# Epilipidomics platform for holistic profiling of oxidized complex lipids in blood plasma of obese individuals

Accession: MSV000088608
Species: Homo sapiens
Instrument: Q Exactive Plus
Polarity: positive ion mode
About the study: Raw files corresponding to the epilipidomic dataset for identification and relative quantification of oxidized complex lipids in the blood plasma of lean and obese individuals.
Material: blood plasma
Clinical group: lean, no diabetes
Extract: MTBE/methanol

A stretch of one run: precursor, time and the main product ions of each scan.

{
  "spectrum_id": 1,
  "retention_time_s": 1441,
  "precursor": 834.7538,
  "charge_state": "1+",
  "productMz": [61.0179, 65.0988, 67.0551, 69.0706, 81.0706, 83.0862, 91.0579, 95.0859, 98.1154, 109.1014, 184.0731, 192.0765, 202.0523],
  "ab": [34, 27, 46, 77, 100, 47, 90, 61, 29, 51, 57, 32, 36]
}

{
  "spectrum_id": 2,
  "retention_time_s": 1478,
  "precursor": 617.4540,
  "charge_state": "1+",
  "productMz": [52.0788, 83.0862, 86.0967, 185.1168, 272.8083, 312.9269, 352.2909, 420.0107, 561.6959],
  "ab": [76, 76, 88, 83, 76, 79, 81, 100, 94]
}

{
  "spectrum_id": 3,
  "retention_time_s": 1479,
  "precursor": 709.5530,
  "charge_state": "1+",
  "productMz": [119.9240, 150.0590, 365.3883, 466.3803, 626.7252, 646.1948],
  "ab": [75, 77, 79, 95, 100, 94]
}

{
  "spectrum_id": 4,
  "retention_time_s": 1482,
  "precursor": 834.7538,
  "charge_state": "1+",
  "productMz": [58.0384, 80.0499, 81.0705, 91.0579, 155.9493, 181.9398, 184.0728, 208.0687],
  "ab": [46, 47, 56, 93, 45, 47, 100, 45]
}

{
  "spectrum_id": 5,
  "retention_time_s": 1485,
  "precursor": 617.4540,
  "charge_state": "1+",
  "productMz": [59.9260, 69.0708, 86.0968, 93.0991, 98.1207, 108.0719, 384.1121, 516.6016],
  "ab": [70, 63, 100, 60, 69, 68, 78, 83]
}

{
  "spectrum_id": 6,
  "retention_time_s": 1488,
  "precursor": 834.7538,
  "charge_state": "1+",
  "productMz": [73.0231, 73.0474, 91.0577, 114.9483, 155.8297, 184.0729, 492.9722, 608.6348, 773.9463, 828.3444],
  "ab": [40, 41, 100, 41, 41, 76, 42, 43, 51, 53]
}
